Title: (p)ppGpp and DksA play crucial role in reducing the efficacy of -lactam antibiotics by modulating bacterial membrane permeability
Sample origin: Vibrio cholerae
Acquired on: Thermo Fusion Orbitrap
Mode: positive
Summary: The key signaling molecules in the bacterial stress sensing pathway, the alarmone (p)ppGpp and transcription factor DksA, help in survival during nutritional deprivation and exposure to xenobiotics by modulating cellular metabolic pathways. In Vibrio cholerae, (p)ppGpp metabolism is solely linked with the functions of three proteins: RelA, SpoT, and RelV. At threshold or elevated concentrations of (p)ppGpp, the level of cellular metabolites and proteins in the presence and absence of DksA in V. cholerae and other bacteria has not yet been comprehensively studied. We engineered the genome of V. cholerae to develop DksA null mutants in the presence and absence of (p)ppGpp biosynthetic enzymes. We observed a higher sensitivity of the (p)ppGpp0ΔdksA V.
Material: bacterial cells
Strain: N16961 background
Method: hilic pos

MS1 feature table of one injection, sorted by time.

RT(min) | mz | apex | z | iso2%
5.58 | 165.066 | 1.1e4 | - | -
5.58 | 343.198 | 1.1e4 | - | -
5.58 | 278.196 | 8.7e3 | - | -
5.61 | 569.020 | 6.7e4 | - | -
5.61 | 191.982 | 6.6e4 | - | -
5.61 | 158.118 | 4.4e4 | - | -
5.61 | 606.976 | 4.3e4 | - | -
5.61 | 362.121 | 4.2e4 | - | -
5.61 | 591.002 | 3.4e4 | - | -
5.61 | 553.046 | 3.4e4 | - | -
5.61 | 122.925 | 2.9e4 | - | -
5.61 | 323.973 | 2.6e4 | - | -
5.61 | 184.045 | 1.5e4 | - | -
5.61 | 138.091 | 1.5e4 | - | -
5.61 | 162.112 | 1.1e4 | - | -
5.61 | 127.087 | 1.0e4 | - | -
5.61 | 265.915 | 9.9e3 | - | -
5.61 | 186.112 | 9.7e3 | - | -
5.61 | 307.999 | 9.7e3 | - | -
5.61 | 308.994 | 9.4e3 | - | -
5.61 | 205.118 | 8.9e3 | - | -
5.61 | 114.066 | 6.9e3 | - | -
5.64 | 142.086 | 2.7e4 | - | -
5.64 | 213.207 | 2.6e4 | - | -
5.64 | 204.159 | 2.5e4 | - | -
5.64 | 176.008 | 2.2e4 | - | -
5.64 | 329.164 | 1.5e4 | - | -
5.64 | 285.005 | 1.4e4 | - | -
5.64 | 316.187 | 1.3e4 | - | -
5.64 | 255.145 | 1.2e4 | - | -
5.64 | 154.005 | 1.2e4 | - | -
5.64 | 298.176 | 9.9e3 | - | -
5.64 | 316.114 | 9.1e3 | - | -
5.64 | 295.129 | 8.5e3 | - | -
5.64 | 276.254 | 7.8e3 | - | -
5.67 | 263.070 | 6.7e4 | 1 | -
5.67 | 142.035 | 2.1e4 | - | -
5.67 | 199.001 | 1.9e4 | - | -
5.67 | 244.181 | 1.5e4 | - | -
5.67 | 174.149 | 1.5e4 | - | -
5.67 | 199.039 | 1.5e4 | - | -
5.67 | 124.024 | 1.4e4 | - | -
5.67 | 431.250 | 8.8e3 | - | -
5.67 | 301.026 | 8.1e3 | - | -
5.67 | 143.995 | 7.6e3 | - | -
5.67 | 205.086 | 6.9e3 | - | -
5.67 | 272.161 | 6.6e3 | - | -
5.67 | 158.165 | 6.3e3 | - | -
5.70 | 158.012 | 8.0e4 | - | -
5.70 | 166.134 | 6.3e4 | - | -
5.70 | 127.050 | 2.8e4 | - | -
5.70 | 292.886 | 1.2e4 | - | -
5.70 | 220.902 | 1.2e4 | - | -
5.70 | 189.890 | 1.1e4 | - | -
5.70 | 278.952 | 1.1e4 | - | -
5.70 | 203.081 | 1.1e4 | - | -
5.70 | 254.930 | 1.1e4 | - | -
5.70 | 183.061 | 1.0e4 | - | -
5.70 | 112.979 | 9.8e3 | - | -
5.70 | 226.821 | 9.7e3 | - | -
5.70 | 300.753 | 8.8e3 | - | -
5.70 | 270.885 | 8.6e3 | - | -
5.70 | 213.934 | 8.6e3 | - | -
5.70 | 246.841 | 8.4e3 | - | -
5.70 | 264.253 | 7.4e3 | - | -
5.70 | 191.887 | 7.3e3 | - | -
5.70 | 302.745 | 7.0e3 | - | -
5.70 | 361.712 | 6.9e3 | - | -
5.70 | 139.148 | 6.6e3 | - | -
5.70 | 73.076 | 6.0e3 | - | -
5.73 | 200.023 | 8.6e4 | - | -
5.73 | 165.051 | 8.5e4 | 1 | 14
5.73 | 294.929 | 3.6e4 | - | -
5.73 | 98.975 | 2.5e4 | - | -
5.73 | 116.891 | 2.2e4 | - | -
5.73 | 175.108 | 2.2e4 | - | -
5.73 | 242.795 | 1.7e4 | - | -
5.73 | 180.978 | 1.6e4 | - | -
5.73 | 171.113 | 1.4e4 | - | -
5.73 | 388.921 | 1.3e4 | - | -
5.73 | 166.052 | 1.2e4 | - | -
5.73 | 474.256 | 1.2e4 | - | -
5.73 | 454.605 | 1.2e4 | - | -
5.73 | 302.751 | 1.1e4 | - | -
5.73 | 84.081 | 1.1e4 | - | -
5.73 | 476.188 | 1.1e4 | - | -
5.73 | 316.727 | 1.0e4 | - | -
5.73 | 542.514 | 9.8e3 | - | -
5.73 | 298.726 | 9.6e3 | - | -
5.73 | 558.488 | 9.3e3 | - | -
5.73 | 448.793 | 8.1e3 | - | -
5.73 | 357.240 | 7.9e3 | - | -
5.73 | 323.299 | 7.1e3 | - | -
5.73 | 250.865 | 7.1e3 | - | -
5.73 | 482.559 | 6.5e3 | - | -
5.73 | 116.986 | 6.3e3 | - | -
5.73 | 437.642 | 6.3e3 | - | -
5.73 | 266.753 | 6.2e3 | - | -
5.76 | 206.048 | 5.1e4 | - | -
5.76 | 262.972 | 4.6e4 | - | -
